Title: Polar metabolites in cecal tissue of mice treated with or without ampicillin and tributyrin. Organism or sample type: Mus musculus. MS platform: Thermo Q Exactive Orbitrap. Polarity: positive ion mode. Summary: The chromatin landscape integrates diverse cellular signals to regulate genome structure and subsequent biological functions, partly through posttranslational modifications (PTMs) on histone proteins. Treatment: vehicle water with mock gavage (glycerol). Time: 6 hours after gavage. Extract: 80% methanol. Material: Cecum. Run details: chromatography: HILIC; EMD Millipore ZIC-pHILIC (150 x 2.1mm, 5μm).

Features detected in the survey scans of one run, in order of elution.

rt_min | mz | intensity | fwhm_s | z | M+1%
14.13 | 85.028 | 5.2e4 | 21 | - | -
14.14 | 522.120 | 1.7e5 | 23 | 1 | 14
14.14 | 647.135 | 1.0e5 | 21 | 1 | 23
14.14 | 772.149 | 9.1e4 | 21 | - | -
14.14 | 588.310 | 6.3e4 | 17 | 1 | 27
14.14 | 822.115 | 3.5e4 | 19 | 1 | 70
14.16 | 127.019 | 1.9e5 | 17 | - | -
14.16 | 72.081 | 1.0e5 | 85 | - | -
14.16 | 189.087 | 7.5e4 | 15 | - | -
14.16 | 75.031 | 7.4e4 | 11 | - | -
14.16 | 252.040 | 5.6e4 | 10 | - | -
14.19 | 102.128 | 4.3e5 | 101 | - | -
14.19 | 376.051 | 2.1e5 | 25 | - | -
14.19 | 358.164 | 1.9e5 | 21 | - | -
14.19 | 147.018 | 1.1e5 | 17 | - | -
14.19 | 73.065 | 5.7e4 | 10 | - | -
14.19 | 252.108 | 5.1e4 | 10 | - | -
14.19 | 186.149 | 4.9e4 | 27 | - | -
14.23 | 187.144 | 2.2e5 | 19 | - | -
14.23 | 148.097 | 1.1e5 | 83 | - | -
14.23 | 102.066 | 5.4e4 | 31 | - | -
14.23 | 161.128 | 5.1e4 | 17 | - | -
14.23 | 193.134 | 5.0e4 | 43 | - | -
14.23 | 111.091 | 4.5e4 | 8 | - | -
14.23 | 637.070 | 3.7e4 | 25 | - | -
14.26 | 384.089 | 4.1e5 | 15 | - | -
14.26 | 718.556 | 3.6e4 | 12 | 1 | 61
14.29 | 198.124 | 1.5e5 | 17 | - | -
14.29 | 242.113 | 1.3e5 | 14 | - | -
14.29 | 273.148 | 6.8e4 | 25 | - | -
14.29 | 304.150 | 5.9e4 | 14 | - | -
14.29 | 168.077 | 5.7e4 | 37 | - | -
14.29 | 72.044 | 4.4e4 | 21 | - | -
14.29 | 230.044 | 4.4e4 | 12 | - | -
14.29 | 115.094 | 3.7e4 | 51 | - | -
14.30 | 523.049 | 4.0e5 | 13 | 1 | 12
14.30 | 795.059 | 1.2e5 | 10 | 1 | 24
14.30 | 811.032 | 7.3e4 | 10 | 1 | 24
14.30 | 585.554 | 3.6e4 | 12 | 2 | 36
14.32 | 398.033 | 1.6e5 | 14 | - | -
14.32 | 329.148 | 6.9e4 | 12 | - | -
14.32 | 309.129 | 4.7e4 | 14 | - | -
14.32 | 125.076 | 4.6e4 | 29 | - | -
14.32 | 116.143 | 3.3e4 | 18 | - | -
14.33 | 545.033 | 3.8e4 | 8 | - | -
14.36 | 170.058 | 3.2e5 | 19 | - | -
14.36 | 73.009 | 2.6e5 | 10 | - | -
14.36 | 163.978 | 2.0e5 | 14 | - | -
14.36 | 185.032 | 1.8e5 | 14 | - | -
14.36 | 255.097 | 1.6e5 | 33 | - | -
14.36 | 101.034 | 8.6e4 | 19 | - | -
14.36 | 273.018 | 5.6e4 | 10 | - | -
14.36 | 147.113 | 4.2e4 | 29 | - | -
14.36 | 406.071 | 4.1e4 | 8 | - | -
14.36 | 94.065 | 3.5e4 | 29 | - | -
14.39 | 169.058 | 2.6e5 | 14 | - | -
14.39 | 169.986 | 2.2e5 | 14 | - | -
14.39 | 185.960 | 1.6e5 | 14 | - | -
14.39 | 145.108 | 7.8e4 | 33 | - | -
14.39 | 201.054 | 6.8e4 | 10 | - | -
14.39 | 119.058 | 6.0e4 | 12 | - | -
14.39 | 151.061 | 5.6e4 | 60 | - | -
14.39 | 149.023 | 4.5e4 | 51 | - | -
14.39 | 201.934 | 4.4e4 | 10 | - | -
14.39 | 218.102 | 4.2e4 | 21 | - | -
14.39 | 295.000 | 3.6e4 | 8 | - | -
14.39 | 203.183 | 3.5e4 | 19 | - | -
14.39 | 161.092 | 3.4e4 | 27 | - | -
14.39 | 223.023 | 3.3e4 | 8 | - | -
14.42 | 162.076 | 1.4e5 | 18 | - | -
14.42 | 266.123 | 1.3e5 | 21 | 1 | 18
14.42 | 175.108 | 5.2e4 | 20 | - | -
14.42 | 138.055 | 3.9e4 | 10 | - | -
14.42 | 300.192 | 3.7e4 | 21 | - | -
14.42 | 157.074 | 3.5e4 | 16 | - | -
14.42 | 271.153 | 3.5e4 | 20 | - | -
14.42 | 288.106 | 3.4e4 | 10 | - | -
14.45 | 79.043 | 1.6e5 | 18 | - | -
14.45 | 116.034 | 8.6e4 | 16 | - | -
14.45 | 198.076 | 6.6e4 | 18 | - | -
14.45 | 126.055 | 5.6e4 | 57 | - | -
14.45 | 261.121 | 5.2e4 | 16 | - | -
14.45 | 175.071 | 4.1e4 | 14 | - | -
14.45 | 185.041 | 3.6e4 | 12 | - | -
14.45 | 165.996 | 3.3e4 | 12 | - | -
14.49 | 87.055 | 3.3e5 | 18 | - | -
14.49 | 171.017 | 1.8e5 | 12 | - | -
14.49 | 117.066 | 1.3e5 | 21 | - | -
14.49 | 103.086 | 1.3e5 | 51 | - | -
14.49 | 272.172 | 6.4e4 | 19 | - | -
14.49 | 177.025 | 6.0e4 | 12 | - | -
14.49 | 120.003 | 5.2e4 | 10 | - | -
14.49 | 139.050 | 5.1e4 | 55 | - | -
14.49 | 143.154 | 5.0e4 | 51 | - | -
14.49 | 364.121 | 3.9e4 | 16 | - | -
14.49 | 244.118 | 3.9e4 | 27 | - | -
14.49 | 94.929 | 3.7e4 | 10 | - | -
14.49 | 90.977 | 3.5e4 | 16 | - | -
14.49 | 75.055 | 3.4e4 | 53 | - | -
14.49 | 276.167 | 3.3e4 | 16 | - | -
14.49 | 129.102 | 3.3e4 | 23 | - | -
14.52 | 144.982 | 4.5e5 | 41 | 1 | 4
14.52 | 228.098 | 1.6e5 | 20 | - | -
14.52 | 277.095 | 6.3e4 | 23 | - | -
14.52 | 87.092 | 5.7e4 | 23 | - | -
14.52 | 168.029 | 5.0e4 | 25 | - | -
14.52 | 78.956 | 4.8e4 | 20 | - | -
14.52 | 209.069 | 3.9e4 | 16 | - | -
14.52 | 192.999 | 3.8e4 | 10 | - | -
14.52 | 136.589 | 3.6e4 | 12 | - | -
14.52 | 278.223 | 3.6e4 | 53 | - | -
14.52 | 171.102 | 3.4e4 | 8 | - | -
14.52 | 180.062 | 3.4e4 | 10 | - | -
14.55 | 189.098 | 4.2e4 | 18 | - | -
14.55 | 332.185 | 4.0e4 | 45 | - | -
14.55 | 113.034 | 3.9e4 | 60 | - | -
14.55 | 128.953 | 3.6e4 | 14 | - | -
14.58 | 246.156 | 1.0e5 | 18 | - | -
14.58 | 116.082 | 8.0e4 | 35 | - | -
14.58 | 233.113 | 7.2e4 | 18 | - | -
14.58 | 172.097 | 5.9e4 | 53 | - | -
14.58 | 135.084 | 3.7e4 | 31 | - | -
14.58 | 144.927 | 3.7e4 | 14 | - | -
14.62 | 260.027 | 6.6e4 | 12 | - | -
14.62 | 204.134 | 5.6e4 | 14 | - | -
14.62 | 105.066 | 4.0e4 | 41 | - | -
14.62 | 222.149 | 3.8e4 | 49 | - | -
14.62 | 708.080 | 4.0e4 | 16 | 1 | 28
14.65 | 227.114 | 2.9e5 | 14 | 1 | 11
14.65 | 73.008 | 2.0e5 | 12 | - | -
14.65 | 381.079 | 1.5e5 | 29 | - | -
14.65 | 150.076 | 1.1e5 | 14 | - | -
14.65 | 295.113 | 6.9e4 | 23 | - | -
14.65 | 360.150 | 5.2e4 | 33 | - | -
14.65 | 244.165 | 3.8e4 | 27 | - | -
14.65 | 115.112 | 3.7e4 | 16 | - | -
14.65 | 349.118 | 3.5e4 | 25 | - | -
14.65 | 200.068 | 3.2e4 | 14 | - | -
14.65 | 686.098 | 2.9e5 | 16 | 1 | 25
14.65 | 688.114 | 4.6e4 | 14 | - | -
14.65 | 576.193 | 3.5e4 | 29 | 1 | 25
14.68 | 261.144 | 3.4e5 | 12 | 1 | 10
14.68 | 255.134 | 1.1e5 | 18 | - | -
14.68 | 253.122 | 1.1e5 | 150 | - | -
14.68 | 427.151 | 1.1e5 | 14 | - | -
14.68 | 315.158 | 6.6e4 | 35 | - | -
14.68 | 76.076 | 6.1e4 | 55 | - | -
14.68 | 330.094 | 5.1e4 | 10 | - | -
14.68 | 97.028 | 5.0e4 | 10 | - | -
14.68 | 251.054 | 4.3e4 | 27 | - | -
14.68 | 168.096 | 4.1e4 | 47 | - | -
14.68 | 166.046 | 4.0e4 | 53 | - | -
14.68 | 160.133 | 3.4e4 | 29 | - | -
14.68 | 248.160 | 3.3e4 | 16 | - | -
14.69 | 702.072 | 1.0e5 | 16 | 1 | 26
14.69 | 768.090 | 8.4e4 | 14 | 1 | 27
14.69 | 689.117 | 5.3e4 | 14 | - | -
14.69 | 453.101 | 5.3e4 | 14 | 1 | 15
14.69 | 564.051 | 4.7e4 | 16 | 1 | 22
14.69 | 724.083 | 3.3e4 | 16 | 1 | 34
14.71 | 104.107 | 4.1e5 | 20 | - | -
14.71 | 198.052 | 3.2e5 | 14 | - | -
14.71 | 254.019 | 3.0e5 | 16 | - | -
14.71 | 70.065 | 2.1e5 | 10 | - | -
14.71 | 242.059 | 1.8e5 | 14 | - | -
14.71 | 164.092 | 1.7e5 | 20 | - | -
14.71 | 244.191 | 1.4e5 | 259 | - | -
14.71 | 320.037 | 9.1e4 | 14 | - | -
14.71 | 63.048 | 8.5e4 | 18 | - | -
14.71 | 431.119 | 7.1e4 | 12 | - | -
14.71 | 142.086 | 5.8e4 | 58 | - | -
14.71 | 345.560 | 5.8e4 | 12 | - | -
14.71 | 139.119 | 5.3e4 | 23 | - | -
14.71 | 178.071 | 5.0e4 | 16 | - | -
14.71 | 239.103 | 5.0e4 | 8 | - | -
14.71 | 198.089 | 4.9e4 | 16 | - | -
14.71 | 115.050 | 4.4e4 | 43 | - | -
14.71 | 103.131 | 4.0e4 | 51 | - | -
14.71 | 105.068 | 3.9e4 | 49 | - | -
14.71 | 141.066 | 3.8e4 | 35 | - | -
14.71 | 384.548 | 3.7e4 | 8 | - | -
14.71 | 246.145 | 3.6e4 | 10 | - | -
14.72 | 542.068 | 3.1e5 | 16 | 1 | 16
14.72 | 690.112 | 1.6e5 | 14 | 1 | 27
14.72 | 524.058 | 8.6e4 | 16 | 1 | 17
14.72 | 439.105 | 4.6e4 | 12 | 1 | 16
14.72 | 444.083 | 3.2e4 | 12 | 2 | 29
14.75 | 113.071 | 4.7e5 | 20 | 1 | 9
14.75 | 88.039 | 3.3e5 | 25 | - | -
14.75 | 133.097 | 1.5e5 | 20 | - | -
14.75 | 178.107 | 1.5e5 | 18 | - | -
14.75 | 115.086 | 1.4e5 | 21 | - | -
14.75 | 350.075 | 1.4e5 | 18 | - | -
14.75 | 426.047 | 1.1e5 | 18 | - | -
14.75 | 97.028 | 7.1e4 | 8 | - | -
14.75 | 196.080 | 6.3e4 | 33 | - | -
14.75 | 92.046 | 5.1e4 | 16 | - | -
14.75 | 161.080 | 5.0e4 | 16 | - | -
14.75 | 131.081 | 5.0e4 | 41 | - | -
14.75 | 88.050 | 5.0e4 | 53 | - | -
